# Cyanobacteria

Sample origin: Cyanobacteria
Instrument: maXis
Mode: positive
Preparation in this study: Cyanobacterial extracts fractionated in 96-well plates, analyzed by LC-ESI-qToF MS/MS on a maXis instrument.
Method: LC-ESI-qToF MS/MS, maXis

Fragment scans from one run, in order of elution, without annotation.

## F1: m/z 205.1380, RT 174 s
- Abundant: 178.120
- Less abundant: 118.945	149.094	162.017	162.973	179.123	185.097	196.129
- Low abundance: 57.990	90.911	108.081	113.949	133.050	133.065	146.005	154.089	160.967	165.050	167.975	168.824	178.019	178.157	180.074	183.010	184.969	185.071	196.012	202.016

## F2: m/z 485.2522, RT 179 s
- Abundant: 106.083	117.067	211.152	218.937	220.941	237.110	248.021	262.108	265.158	273.983	295.014	298.012	311.019	314.044	345.100	349.137	352.122	392.137	412.279	413.263	430.284	441.079	447.240	448.305	449.207	470.325	483.179	483.238

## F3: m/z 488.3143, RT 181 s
- Abundant: 140.070	154.050	173.136	194.883	199.151	209.181	225.104	225.163	252.991	262.137	271.177	337.256	361.171	379.923	394.141	413.263	414.270	424.877	431.304	453.184	466.330	468.856	470.288	482.264	485.231	485.289	485.793	486.235

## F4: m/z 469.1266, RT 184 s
- Abundant: 337.255	412.285	413.286	430.294	431.301
- Less abundant: 107.091	113.060	114.059	123.113	134.029	134.071	148.094	197.014	199.151	209.138	211.117	212.156	232.041	238.930	266.176	319.243	323.115	355.284	387.238	404.032	414.290	467.069	467.183

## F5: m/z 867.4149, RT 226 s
- Abundant: 453.169	454.168
- Less abundant: 265.158	315.089	398.872	437.190	439.195	453.260	455.175	455.244	456.177	461.208	524.270	568.747	617.292	637.885	657.855	702.628	704.032	727.643	737.867	759.718	777.182	803.908	823.941

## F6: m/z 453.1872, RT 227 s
- Abundant: 153.096	157.099	183.922	184.008	246.123	352.215	354.399	357.056	368.109	393.225	400.010	400.913	408.817	432.147

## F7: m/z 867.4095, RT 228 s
- Abundant: 453.166	454.171
- Less abundant: 455.174	456.162
- Low abundance: 155.065	201.964	288.927	335.858	343.818	437.193	442.366	445.087	455.270	457.183	467.929	501.286	546.815	617.792	660.124	698.715	703.278	703.399	735.723	767.527	777.771

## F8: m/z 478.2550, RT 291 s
- Abundant: 133.933	133.952	147.055	176.023	196.944	269.289	290.060	329.224	344.663	348.036	363.010	364.281	366.224	369.143	384.923	400.869	401.239	404.807	406.329	430.253	438.923	439.006	443.253	447.174	452.175	471.175	475.333	476.146

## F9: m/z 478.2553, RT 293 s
- Abundant: 149.063	158.964	182.994	222.149	269.116	281.183	289.102	306.997	316.237	321.203	332.303	350.889	353.129	387.151	394.152	394.337	401.323	410.850	415.904	435.964	441.696	442.260	442.687	460.122	460.528	465.743	469.832	475.345

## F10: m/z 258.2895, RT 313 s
- Abundant: 97.101	101.954	107.962	122.116	128.114	134.974	142.018	148.971	152.993	157.079	160.991	162.058	170.991	176.066	180.987	189.163	196.035	197.976	205.121	215.021	216.825	218.905	219.937	221.151	240.262	249.022	256.258	256.299

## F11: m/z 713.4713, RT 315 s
- Abundant: 107.968	135.058	226.959	288.938	313.139	357.132	421.190	424.943	439.918	441.894	500.829	549.990	557.209	585.176	595.333	602.072	603.812	609.296	623.002	629.356	632.800	638.776	658.076	668.763	684.019	688.988	691.084	699.232

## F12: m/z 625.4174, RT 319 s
- Abundant: 135.051	142.056	174.938	185.079	199.095	226.954	259.115	305.030	321.201	439.142	461.307	464.853	466.515	470.296	499.822	557.364	560.144	563.153	567.842	580.128	580.784	581.111	586.973	587.137	595.032	618.792	622.451	623.226

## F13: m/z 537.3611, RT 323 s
- Abundant: 111.039	227.127	230.115	238.147	243.123	267.015	278.932	287.154	343.143	371.167	420.165	427.295	439.812	447.054	447.432	468.838	471.850	475.861	478.234	483.733	485.569	486.174	494.387	501.269	523.273	526.953	535.310	535.613

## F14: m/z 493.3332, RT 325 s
- Abundant: 124.092	127.035	139.074	142.063	142.844	149.024	200.107	252.913	274.088	278.856	288.917	289.930	306.133	323.137	351.115	369.286	371.883	376.862	382.198	383.165	383.204	391.271	406.162	408.850	414.271	419.175	424.192	427.157

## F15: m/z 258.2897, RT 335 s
- Abundant: 110.073	134.958	164.152	170.017	173.986	187.036	194.101	197.015	197.182	197.965	205.013	207.029	207.169	214.919	219.102	232.931	234.732	236.737	237.077	256.269	256.301

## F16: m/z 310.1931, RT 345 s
- Abundant: 72.961	114.132	143.080	162.974	215.033	222.987	227.034	233.083	248.887	249.116	265.259	267.025	303.964

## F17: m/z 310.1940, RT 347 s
- Abundant: 107.968	124.017	133.039	137.130	188.915	198.071	208.954	214.106	215.126	225.047	236.204	248.877	248.972	258.938	266.911	266.979	271.255	274.124	295.875	308.151	308.223

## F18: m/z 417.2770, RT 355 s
- Abundant: 213.966	216.928	248.141	286.918	293.134	303.083	307.171	310.861	312.185	328.020	349.193	350.896	353.987	357.154	366.984	372.835	379.008	380.265	381.162	413.858	415.179	415.259	415.312

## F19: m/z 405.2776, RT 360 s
- Abundant: 46.047	152.140	171.060	185.139	209.012	232.925	252.985	291.073	317.142	343.177	346.203	363.197	365.153	365.929	368.931	369.133	371.082	379.172	401.161	403.097	403.176	403.228

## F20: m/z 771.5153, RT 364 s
- Abundant: 172.060	192.928	216.917	226.951	362.925	371.164	430.339	460.804	498.899	500.946	548.984	564.860	564.983	569.120	612.726	616.727	617.063	620.245	637.180	644.807	658.788	676.734	676.842	689.815	693.756	700.755	705.774	720.226

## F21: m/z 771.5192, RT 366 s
- Abundant: 158.960	218.917	317.160	354.895	371.201	482.851	496.825	531.766	548.824	631.560	660.785	690.703	694.694	707.820	721.449	758.772

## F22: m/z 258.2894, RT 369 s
- Abundant: 68.897	85.902	128.951	135.114	200.079	202.040	207.118	220.888	256.266	256.300
- Less abundant: 66.023	109.100	128.085	149.127	156.134	157.139	178.036	180.837	197.971	205.127	207.167	211.112	215.039	217.028

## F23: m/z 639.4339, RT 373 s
- Abundant: 141.057	155.071	213.106	232.088	246.102	252.910	290.924	327.165	353.177	358.195	363.229	375.208	385.242	434.887	471.692	471.731	473.838	477.105	502.073	513.268	533.705	546.948	553.319	579.114	592.808	598.578	620.964	637.387

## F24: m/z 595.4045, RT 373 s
- Abundant: 111.040	129.049	158.963	191.064	200.105	214.113	226.948	288.920	307.891	319.226	321.877	327.211	331.167	343.156	367.054	398.949	400.895	404.253	509.268	510.270	510.819	556.272	569.329	593.349
- Less abundant: 469.247	535.960	592.406

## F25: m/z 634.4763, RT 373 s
- Abundant: 133.982	165.093	210.899	216.094	226.951	236.921	301.196	320.892	357.167	359.187	367.164	391.178	430.915	496.861	499.143	571.054	571.910	590.901	617.429	618.405	627.482

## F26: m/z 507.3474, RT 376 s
- Abundant: 135.052	155.070	171.060	215.109	229.108	234.940	237.107	239.054	239.094	248.141	259.112	278.867	311.834	370.891	381.194	398.857	412.981	421.222	431.697	440.975	443.800	450.237	455.152	459.135	465.179	479.019	504.849	505.301

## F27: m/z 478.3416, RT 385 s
- Abundant: 140.962	152.017	184.976	259.134	277.144	285.128	285.172	295.150	324.913	350.898	363.769	365.152	365.202	368.835	371.158	380.156	391.219	392.894	428.171	432.830	435.260	444.847	448.274	449.290	454.254	472.494	476.347	476.782

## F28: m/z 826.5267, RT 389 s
- Abundant: 136.052	158.962	161.970	214.931	226.949	227.950	262.225	290.961	331.000	385.178	418.250	431.920	457.860	472.889	491.313	504.911	534.274	659.225	703.896	704.393	732.263	735.773	741.196	755.721	759.369	762.882	783.933	804.971

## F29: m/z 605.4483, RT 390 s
- Abundant: 135.051	192.941	204.981	235.138	332.215	337.100	386.183	404.917	418.796	449.165	469.826	493.976	506.845	529.309	531.160	537.019	582.152

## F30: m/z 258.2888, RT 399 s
- Abundant: 123.079	143.001	143.983	145.955	152.951	160.202	166.170	173.131	180.950	188.003	189.159	190.160	193.129	193.223	197.974	200.096	207.166	214.913	215.035	219.108	223.132	236.929	240.129	240.267	242.772	254.961	256.259	256.294

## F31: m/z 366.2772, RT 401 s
- Abundant: 116.069	135.060	173.029	179.145	226.965	233.107	246.235	252.119	264.945	270.313	276.899	286.316	288.917	291.191	294.942	297.195	305.092	306.216	318.930	323.196	323.248	334.244	342.326	345.207	348.308	350.745	357.824	364.294

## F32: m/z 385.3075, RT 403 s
- Abundant: 100.085	130.011	157.119	159.118	194.962	224.872	235.126	247.953	249.846	255.152	286.188	291.046	301.330	324.986	325.337	351.208	356.137	357.223	365.191	382.239	382.736	383.236	383.280

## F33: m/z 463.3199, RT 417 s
- Abundant: 107.964	133.086	158.968	169.157	178.132	181.105	220.100	241.862	259.115	262.931	275.144	325.866	338.161	343.963	349.178	350.181	379.079	379.281	386.860	393.151	397.226	405.234	416.942	417.861	421.241	422.175	439.255	461.312

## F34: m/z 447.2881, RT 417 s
- Abundant: 149.020	182.229	184.068	185.077	197.079	212.120	213.080	215.147	223.041	261.144	263.719	340.922	344.886	350.281	356.813	369.123	383.147	394.233	419.167	444.262	444.346	445.281

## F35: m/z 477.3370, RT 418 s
- Abundant: 142.056	156.073	177.127	187.145	199.096	223.871	235.123	243.117	261.163	338.995	368.932	377.188	378.142	379.157	408.268	416.178	475.322

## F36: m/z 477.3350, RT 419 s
- Abundant: 105.036	177.986	188.856	214.961	249.033	250.917	337.162	353.121	359.850	379.154	384.902	398.342	400.302	405.402	415.189	430.868	435.186	436.424	457.555	460.890	474.334	474.397	475.333

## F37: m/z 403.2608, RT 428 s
- Abundant: 150.023	155.019	175.114	175.918	222.857	247.043	322.891	332.335	387.839	400.278	401.160	401.226

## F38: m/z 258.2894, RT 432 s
- Abundant: 92.106	99.097	121.885	123.114	124.092	130.090	136.909	157.084	171.116	173.129	176.930	182.836	184.979	189.163	191.102	218.146	225.009	248.059	255.171	256.270	256.305

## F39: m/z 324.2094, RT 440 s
- Abundant: 119.084	134.111	156.093	174.977	181.086	227.085	249.176	250.047	263.121	268.259	275.926	281.094	284.896	286.309	300.874	307.192	308.148	309.278	322.270

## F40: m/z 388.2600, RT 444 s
- Abundant: 159.103	171.100	179.036	208.233	217.063	220.135	253.876	259.124	262.179	267.930	276.120	285.176	303.177	305.910	319.723	329.222	348.149	363.220	385.174	385.298	386.193

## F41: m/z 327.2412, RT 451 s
- Abundant: 142.955	156.818	173.098	173.124	215.043	215.204	234.097	243.093	252.984	279.240	285.273	286.280	286.308	287.335	287.932	292.199	304.195	305.084	308.940	309.290	310.313	311.256	325.166	325.211

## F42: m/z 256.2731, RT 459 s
- Abundant: 95.092	130.120	131.089	141.076	169.861	180.076	215.927	216.036	237.181	238.249

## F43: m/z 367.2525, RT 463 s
- Abundant: 107.085	156.138	157.143	158.965	172.112	216.888	220.841	220.936	257.207	268.270	277.026	297.158	322.713	324.323	325.212	328.245	344.222	345.218	347.794	364.269	365.002	365.055	365.192	365.269
- Less abundant: 219.100	258.891	326.211	343.223

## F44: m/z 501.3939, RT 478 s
- Abundant: 218.259	226.953	227.959	228.943	235.130	242.932	243.137	243.950	256.971	294.940	295.080	307.263	315.017	316.927	336.258	337.233	353.166	367.180	367.863	389.193	396.684	431.120	434.345	435.914	440.187	462.190	467.286	499.393

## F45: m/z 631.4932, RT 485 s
- Abundant: 327.230
- Less abundant: 135.046	152.040	154.195	181.122	220.936	226.949	238.938	297.196	325.108	325.273	326.272	326.322	328.144	328.187	328.232	329.249	331.262	345.238	353.260	362.921	424.887	430.925	498.917	563.244	566.342	608.732	628.464

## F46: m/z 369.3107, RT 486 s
- Abundant: 327.230	328.234	345.240
- Less abundant: 78.002	113.096	123.117	198.025	235.801	254.882	257.079	262.728	268.032	309.314	325.963	329.078	329.234	333.202	335.298	346.199	355.653	367.237	367.328
- Low abundance: 230.983	303.122

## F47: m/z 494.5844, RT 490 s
- Abundant: 201.009	214.937	226.948	264.867	282.871	288.925	289.930	295.968	312.358	343.763	383.126	477.212	477.343	492.217	492.554

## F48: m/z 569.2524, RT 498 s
- Abundant: 101.068	226.954	362.924	457.167	457.303	533.341	543.782
- Less abundant: 158.968	214.176	219.170	264.127	350.891	359.181	376.314	459.143	468.538	476.814	484.063	502.871	505.842	522.196	532.303	540.363	551.326	551.499	553.435	567.127	567.284

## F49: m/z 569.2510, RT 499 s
- Abundant: 107.048	158.963	226.948	294.934	300.909	386.711	533.327	533.838	567.018
- Less abundant: 107.966	112.061	244.948	278.176	291.161	292.903	356.802	363.938	395.253	402.670	412.177	433.262	435.867	450.689	455.305	459.280	478.862	501.150	534.325

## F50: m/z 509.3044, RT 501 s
- Abundant: 166.938	226.949	253.068	254.244	271.267	288.925	290.097	340.349	373.890	379.898	387.882	395.831	403.245	439.149	441.143	449.313	452.347	456.763	481.322	485.193	493.239	498.334	507.133	507.303	507.330	507.512	507.576

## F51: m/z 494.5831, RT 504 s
- Abundant: 158.970	194.937	220.934	220.963	236.894	238.962	242.931	244.096	246.855	288.919	289.917	299.176	301.192	315.843	335.225	357.205	362.933	383.147	419.771	423.276	425.141	426.135	449.305	467.806	474.800	478.332	491.328	492.544
